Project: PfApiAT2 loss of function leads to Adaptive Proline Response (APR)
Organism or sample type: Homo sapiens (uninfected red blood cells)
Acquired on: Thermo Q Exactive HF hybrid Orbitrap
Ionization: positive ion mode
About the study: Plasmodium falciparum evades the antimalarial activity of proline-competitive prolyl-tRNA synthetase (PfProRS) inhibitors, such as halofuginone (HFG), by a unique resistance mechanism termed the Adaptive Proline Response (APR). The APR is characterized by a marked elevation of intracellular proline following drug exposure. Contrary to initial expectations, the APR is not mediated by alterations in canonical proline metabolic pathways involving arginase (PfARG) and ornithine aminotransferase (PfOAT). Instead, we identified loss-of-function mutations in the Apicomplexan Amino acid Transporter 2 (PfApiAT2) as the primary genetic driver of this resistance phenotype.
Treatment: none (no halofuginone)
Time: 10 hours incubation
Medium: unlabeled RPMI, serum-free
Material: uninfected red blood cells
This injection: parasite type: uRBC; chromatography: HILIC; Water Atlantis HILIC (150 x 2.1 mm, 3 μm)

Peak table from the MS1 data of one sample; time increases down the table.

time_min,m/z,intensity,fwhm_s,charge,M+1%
9.25,224.068,5.4e5,4,-,-
9.25,146.980,4.8e5,14,-,-
9.25,124.087,9.8e5,3,-,-
9.26,118.065,6.9e5,6,-,-
9.26,138.055,4.7e5,2,-,-
9.26,128.019,2.3e5,8,-,-
9.27,186.229,4.5e5,9,-,-
9.27,186.233,2.5e5,8,-,-
9.27,288.289,2.2e5,10,-,-
9.28,102.128,2.6e6,1,-,-
9.28,186.230,5.3e5,14,-,-
9.28,214.100,2.9e5,10,-,-
9.28,215.088,2.5e5,12,-,-
9.29,72.081,2.7e5,3,-,-
9.30,124.087,9.0e5,6,1,11
9.30,138.055,8.9e5,3,1,10
9.30,186.213,5.2e5,16,-,-
9.30,140.143,2.5e5,3,-,-
9.31,292.197,1.2e6,3,1,15
9.31,186.214,5.1e5,5,-,-
9.31,214.081,2.8e5,9,-,-
9.31,186.210,2.2e5,8,-,-
9.32,197.101,1.1e6,4,1,8
9.32,276.101,9.6e5,4,-,-
9.32,176.116,6.3e5,4,1,14
9.32,213.075,6.0e5,4,-,-
9.32,349.230,6.0e5,2,-,-
9.32,215.139,3.5e5,4,-,-
9.32,214.079,3.3e5,13,-,-
9.33,72.081,2.7e5,6,-,-
9.33,158.092,2.7e5,4,-,-
9.34,283.162,3.5e5,5,-,-
9.34,84.080,3.3e5,2,-,-
9.34,314.056,2.8e5,4,-,-
9.36,102.128,2.8e6,11,-,-
9.36,116.071,6.7e5,5,-,-
9.36,133.105,6.0e5,3,-,-
9.36,158.154,2.8e5,12,-,-
9.36,122.547,2.7e5,4,-,-
9.37,152.118,6.8e5,6,-,-
9.37,144.111,2.6e6,3,-,-
9.37,200.128,2.3e6,4,-,-
9.37,144.090,2.1e6,1,-,-
9.37,144.114,1.0e6,6,-,-
9.37,297.178,6.4e5,3,-,-
9.37,187.218,4.2e5,8,-,-
9.37,159.969,3.2e5,4,-,-
9.38,477.404,7.9e5,6,1,34
9.39,146.101,3.1e5,4,-,-
9.39,144.607,2.2e5,2,-,-
9.39,664.114,4.1e5,5,-,-
9.40,84.080,9.0e5,3,-,-
9.40,346.244,2.7e6,5,1,17
9.40,345.310,3.7e5,6,-,-
9.40,275.196,3.6e5,4,-,-
9.40,102.034,3.3e5,2,-,-
9.40,329.315,1.7e6,5,1,20
9.40,247.201,3.4e5,4,-,-
9.41,184.056,4.9e5,6,-,-
9.42,311.183,5.5e5,5,-,-
9.42,390.260,3.4e5,6,-,-
9.44,70.065,7.8e5,2,-,-
9.44,118.065,7.7e5,20,-,-
9.44,177.061,3.6e5,4,-,-
9.45,155.079,6.8e5,5,-,-
9.45,186.213,4.3e5,1,-,-
9.45,283.162,3.2e5,4,-,-
9.46,70.065,1.2e6,3,-,-
9.46,213.075,2.7e5,4,-,-
9.47,187.218,2.7e5,4,-,-
9.48,123.056,5.2e5,21,-,-
9.48,151.035,2.4e5,19,-,-
9.48,186.213,4.9e5,2,-,-
9.48,171.053,3.7e5,4,-,-
9.48,72.081,2.6e5,3,-,-
9.49,214.078,3.3e5,6,-,-
9.50,163.115,3.0e5,12,-,-
9.50,70.065,8.4e5,1,-,-
9.50,178.058,6.9e5,9,-,-
9.51,110.071,9.2e5,6,-,-
9.51,186.213,5.3e5,8,-,-
9.51,187.219,2.8e5,4,-,-
9.51,171.185,2.6e5,17,-,-
9.53,70.065,5.9e5,4,-,-
9.53,119.090,4.3e5,22,-,-
9.53,194.032,3.9e5,8,-,-
9.53,156.042,2.6e5,17,-,-
9.54,72.081,1.2e6,2,1,6
9.54,84.960,7.5e5,3,-,-
9.54,189.134,2.3e5,5,-,-
9.54,145.105,2.2e6,6,-,-
9.54,204.123,7.6e5,21,1,13
9.54,83.060,3.7e5,19,-,-
9.55,124.087,8.8e5,4,-,-
9.55,179.005,4.5e5,4,-,-
9.55,188.128,2.3e5,12,-,-
9.55,110.071,9.0e5,4,-,-
9.56,132.077,5.3e5,10,-,-
9.56,169.094,3.0e5,5,-,-
9.56,125.986,2.0e6,5,-,-
9.56,89.107,3.1e5,5,-,-
9.56,72.081,1.2e6,3,-,-
9.57,102.128,2.6e6,8,-,-
9.57,84.081,3.2e5,5,-,-
9.57,214.079,3.1e5,6,-,-
9.57,285.334,2.5e5,79,-,-
9.58,104.107,7.5e5,3,-,-
9.59,70.065,2.2e5,2,-,-
9.60,186.214,5.5e5,9,-,-
9.60,102.128,2.5e6,2,-,-
9.60,177.134,2.9e5,13,-,-
9.61,165.113,2.3e5,10,-,-
9.61,84.960,7.5e5,31,-,-
9.61,431.634,3.0e5,13,-,-
9.64,431.133,5.4e5,12,-,-
9.64,102.128,2.6e6,2,-,-
9.64,125.986,1.9e6,9,-,-
9.65,72.081,4.5e5,1,-,-
9.67,214.118,2.5e5,4,-,-
9.67,186.213,5.6e5,8,-,-
9.67,187.219,2.8e5,4,-,-
9.67,251.136,2.6e5,5,-,-
9.68,144.982,7.2e5,19,-,-
9.68,230.151,4.0e5,5,-,-
9.69,104.107,6.2e5,1,-,-
9.69,124.087,8.4e5,3,-,-
9.71,102.128,2.7e6,5,-,-
9.71,141.066,2.7e5,6,-,-
9.72,124.087,9.7e5,2,-,-
9.74,272.106,7.6e5,5,1,12
9.74,310.061,3.4e5,5,-,-
9.74,118.065,6.2e5,3,-,-
9.75,141.958,1.3e6,46,1,4
9.75,182.985,1.0e6,24,-,-
9.77,144.982,7.3e5,2,-,-
9.77,100.112,3.1e5,9,-,-
9.77,145.105,1.7e6,3,-,-
9.77,187.218,2.9e5,6,-,-
9.78,186.214,5.7e5,7,-,-
9.78,176.128,2.8e6,4,1,7
9.78,125.986,1.7e6,5,-,-
9.78,186.213,5.5e5,14,-,-
9.79,72.081,3.7e5,20,-,-
9.80,165.113,2.4e5,52,-,-
9.80,132.102,4.7e5,6,-,-
9.81,104.107,1.2e6,7,-,-
9.82,124.087,8.4e5,6,-,-
9.84,203.175,2.7e5,4,-,-
9.86,100.112,3.1e5,13,-,-
9.88,161.128,1.6e6,5,1,9
9.88,407.122,1.1e6,16,-,-
9.88,144.982,8.0e5,9,-,-
9.88,146.980,3.8e5,58,-,-
9.88,102.128,2.8e6,13,-,-
9.88,146.165,2.7e6,36,-,-
9.88,125.986,1.7e6,11,-,-
9.88,124.087,8.3e5,4,-,-
9.88,186.213,6.1e5,10,-,-
9.88,83.060,3.5e5,4,-,-
9.89,265.111,6.9e5,5,1,15
9.89,118.065,6.7e5,4,-,-
9.89,407.623,5.8e5,15,-,-
9.89,178.086,5.7e5,5,1,11
9.90,122.072,2.4e5,4,-,-
9.90,145.170,2.3e5,57,-,-
9.92,174.160,6.7e5,8,1,9
9.94,203.150,7.6e5,12,1,10
9.94,75.100,1.2e6,2,-,-
9.95,124.087,8.6e5,6,-,-
9.95,104.107,6.0e5,3,-,-
9.96,102.128,2.4e6,4,-,-
9.97,75.100,1.3e6,2,-,-
9.97,187.219,2.6e5,3,-,-
10.00,144.982,7.3e5,4,-,-
10.02,188.175,1.9e6,5,1,11
10.03,124.087,7.2e5,1,-,-
10.03,186.213,5.7e5,5,-,-
10.03,203.219,2.7e5,69,-,-
10.04,170.092,9.8e5,2,-,-
10.04,83.060,3.7e5,24,-,-
10.04,187.219,2.7e5,6,-,-
10.04,102.128,2.3e6,3,-,-
10.05,118.065,6.5e5,3,-,-
10.06,163.133,1.5e6,22,-,-
10.06,192.123,6.0e5,6,1,12
10.06,170.092,1.1e6,2,-,-
10.06,186.213,5.5e5,7,-,-
10.06,230.140,2.4e5,85,-,-
10.08,125.986,1.5e6,4,-,-
10.08,170.092,1.1e6,3,-,-
10.08,124.087,7.7e5,6,-,-
10.08,72.081,2.5e5,1,-,-
10.08,186.228,5.3e5,6,-,-
10.08,214.098,3.1e5,27,-,-
10.10,75.100,1.3e6,5,-,-
10.11,174.112,3.8e5,5,-,-
10.11,72.081,3.1e5,4,-,-
10.11,263.136,2.5e5,10,-,-
10.11,74.094,2.3e5,3,-,-
10.12,242.152,3.0e5,11,-,-
10.12,187.219,2.5e5,3,-,-
10.12,102.128,2.4e6,3,-,-
10.12,75.100,1.3e6,2,-,-
10.13,244.111,1.9e6,5,1,11
10.13,163.133,1.6e6,5,-,-
10.13,282.067,5.5e5,4,-,-
10.13,100.112,3.4e5,46,-,-
10.14,184.133,4.8e5,5,1,13
10.14,125.986,1.4e6,4,-,-
10.15,118.065,6.7e5,8,-,-
10.15,200.121,2.4e5,4,-,-
10.16,144.982,7.2e5,11,-,-
10.16,84.960,6.2e5,8,-,-
10.17,102.128,2.1e6,2,-,-
10.17,124.087,7.6e5,2,-,-
10.17,72.081,2.9e5,2,-,-
10.19,187.219,2.7e5,2,-,-
10.20,124.087,7.0e5,2,-,-
10.22,187.219,2.5e5,5,-,-
10.23,118.065,6.9e5,2,-,-
10.24,144.982,7.3e5,8,-,-
10.24,186.214,5.7e5,5,-,-
10.27,72.081,2.8e5,7,-,-
10.27,84.960,5.6e5,46,-,-
10.27,102.128,2.4e6,4,-,-
10.27,170.092,9.3e5,1,-,-
10.27,118.065,6.6e5,4,-,-
10.29,141.958,1.0e6,10,1,5
10.29,72.081,2.8e5,2,-,-
10.30,170.092,8.9e5,2,-,-
10.30,124.087,7.5e5,5,-,-
10.31,72.081,3.1e5,3,-,-
10.32,231.170,3.5e5,5,1,16
10.33,170.092,8.0e5,1,-,-
10.34,102.128,2.3e6,3,-,-
10.35,118.065,6.2e5,3,-,-
10.35,102.128,2.1e6,2,-,-
10.36,170.092,8.9e5,8,-,-
10.36,72.081,2.8e5,2,-,-
10.37,116.071,2.4e5,44,-,-
10.38,144.102,1.3e6,4,-,-
10.38,124.087,7.9e5,3,-,-
10.38,186.213,5.7e5,6,-,-
10.38,147.168,3.3e5,55,-,-
10.38,288.289,2.6e5,83,1,25
10.38,187.219,2.5e5,7,-,-
10.39,102.128,2.2e6,1,-,-
10.39,188.115,3.2e5,4,2,17
10.39,215.139,7.9e5,6,1,13
10.41,124.087,7.4e5,4,-,-
10.41,114.092,3.8e5,79,-,-
10.41,102.128,2.1e6,3,-,-
10.41,399.144,6.7e5,8,1,16
10.41,118.065,6.4e5,4,-,-
10.42,72.081,3.0e5,2,-,-
10.43,144.102,1.2e6,1,-,-
10.43,186.213,5.9e5,8,-,-
10.45,175.144,7.4e5,5,-,-
10.45,72.081,2.9e5,2,-,-
10.45,187.219,2.6e5,2,-,-
10.47,102.128,2.3e6,4,-,-
10.47,187.218,2.7e5,3,-,-
10.48,230.151,2.4e5,5,-,-
10.49,163.133,1.6e6,52,-,-
10.49,118.086,2.5e6,2,-,-
10.49,124.087,7.4e5,3,-,-
10.49,252.144,3.0e5,4,-,-
10.50,220.105,2.1e6,5,1,10
10.51,118.065,6.4e5,11,-,-
10.52,417.221,1.3e6,3,1,23
10.52,238.077,3.0e5,6,-,-
10.52,257.171,1.1e6,5,-,-
10.52,199.121,4.5e5,4,1,12
10.52,237.082,4.5e5,6,-,-
10.52,72.081,3.2e5,4,-,-
10.52,187.219,2.9e5,4,-,-
10.54,113.107,1.2e6,2,-,-
10.55,124.087,6.6e5,3,-,-
10.55,186.213,6.2e5,12,-,-
10.56,144.102,1.0e6,5,-,-
10.57,113.107,2.3e6,1,1,7
10.57,187.219,2.7e5,5,-,-
10.57,104.107,1.5e6,2,-,-
10.57,75.100,1.4e6,3,-,-
10.57,399.125,2.9e5,22,1,13
10.57,216.096,2.2e5,29,-,-
10.59,113.107,2.4e6,3,-,-
10.59,144.102,1.1e6,6,-,-
10.59,72.081,2.7e5,5,-,-
10.60,104.107,2.5e6,3,-,-
10.62,296.065,1.7e6,3,-,-
10.65,75.100,1.3e6,5,-,-
10.67,102.128,1.8e6,1,-,-
10.67,141.958,1.2e6,19,1,4
10.67,187.219,2.8e5,6,-,-
10.68,186.213,5.6e5,6,-,-
10.69,102.128,2.1e6,3,-,-
10.69,124.087,6.8e5,3,-,-
10.71,118.065,6.2e5,7,-,-
10.71,83.060,3.7e5,34,-,-
10.74,118.086,2.2e6,14,-,-
10.74,107.070,3.5e5,61,-,-
10.75,186.214,5.0e5,3,-,-
10.76,187.219,2.8e5,2,-,-
10.76,143.154,4.2e5,110,-,-
10.76,72.081,4.3e5,6,-,-
10.78,118.065,6.5e5,9,-,-
10.79,187.219,2.7e5,2,-,-
10.79,186.213,5.8e5,6,-,-
10.80,144.982,6.5e5,42,1,6
10.80,102.128,2.2e6,3,-,-
10.80,187.219,3.0e5,2,-,-
10.82,186.213,5.5e5,5,-,-
10.82,72.081,1.1e6,3,-,-
10.83,75.100,1.3e6,3,-,-
10.84,214.079,3.5e5,116,-,-
10.84,146.159,2.8e5,3,-,-
10.85,112.112,1.1e6,4,-,-
10.85,75.092,2.2e5,5,-,-
10.86,187.219,2.6e5,4,-,-
10.87,176.128,9.5e5,8,-,-
10.87,186.214,5.2e5,5,-,-
10.88,146.159,3.5e5,6,-,-
10.89,102.128,2.2e6,4,-,-
10.91,112.112,1.0e6,2,-,-
10.92,72.081,1.3e6,2,-,-
10.93,102.128,2.1e6,2,-,-
10.93,212.104,1.8e6,5,1,7
10.93,186.213,5.7e5,6,-,-
10.95,112.112,1.1e6,2,-,-
10.96,146.159,3.4e5,7,-,-
10.97,83.060,3.7e5,79,-,-
10.97,100.112,2.9e5,11,-,-
10.97,72.081,1.3e6,7,-,-
10.97,187.219,3.1e5,3,-,-
10.99,146.170,3.1e5,14,-,-
11.01,123.594,1.5e6,5,-,-
11.01,141.958,9.2e5,47,-,-
11.01,124.096,2.5e5,2,-,-
11.01,229.154,2.5e5,5,-,-
11.02,112.112,1.1e6,4,-,-
11.02,146.159,3.1e5,9,-,-
11.02,100.112,2.6e5,14,-,-
11.03,118.086,1.9e6,11,-,-
11.03,124.087,6.1e5,4,-,-
11.03,187.219,2.8e5,4,-,-
11.04,102.128,2.2e6,9,-,-
11.04,75.100,1.3e6,4,-,-
11.05,112.112,9.8e5,2,-,-
11.05,118.065,7.2e5,13,-,-
11.05,146.171,3.5e5,29,-,-
11.05,146.154,2.6e5,5,-,-
11.05,147.162,6.3e5,39,-,-
11.05,124.087,5.5e5,3,1,11
11.07,75.100,1.3e6,5,-,-
11.07,186.213,5.8e5,15,-,-
11.07,74.094,2.3e5,5,-,-
11.08,214.100,3.4e5,147,-,-
11.09,146.159,3.6e5,10,-,-
11.10,205.154,4.2e5,6,1,10
11.10,146.160,2.9e5,3,-,-
11.10,84.960,5.2e5,51,-,-
11.11,102.128,1.7e6,1,-,-
11.12,187.219,2.6e5,2,-,-
11.12,102.128,2.1e6,5,-,-
11.13,186.213,5.9e5,5,-,-
11.14,208.087,2.8e5,30,-,-
11.15,187.219,2.4e5,1,-,-
11.16,72.081,1.2e6,2,-,-
11.17,102.128,1.9e6,2,-,-
11.17,186.213,5.3e5,4,-,-
11.18,74.094,2.2e5,2,-,-
11.19,187.218,2.6e5,3,-,-
11.19,124.087,4.8e5,1,-,-
11.20,75.100,1.3e6,1,-,-
11.20,72.081,1.2e6,2,-,-
11.21,187.219,3.0e5,4,-,-
11.21,485.279,6.5e5,6,1,18
11.22,484.276,2.3e6,6,-,-
11.22,146.160,2.7e5,10,-,-
11.24,112.112,8.7e5,2,-,-
11.25,102.128,2.2e6,4,-,-
11.25,146.159,3.3e5,9,-,-
11.25,245.233,5.5e5,11,-,-
11.25,124.087,5.2e5,5,-,-
11.25,100.112,2.9e5,93,-,-
11.26,75.100,1.3e6,4,-,-
11.27,102.128,2.0e6,3,-,-
11.30,118.086,1.7e6,10,-,-
11.30,298.187,2.6e5,7,1,19
11.32,112.112,8.3e5,6,-,-
11.32,187.219,2.7e5,3,1,19
11.32,102.128,2.1e6,14,-,-
11.34,129.102,7.0e5,3,-,-
11.35,187.219,2.9e5,2,-,-
11.37,186.213,6.1e5,21,-,-
11.37,146.159,2.8e5,8,-,-
11.38,163.133,1.6e6,44,-,-
11.38,129.102,1.1e6,3,1,7
11.38,187.218,2.8e5,2,1,19
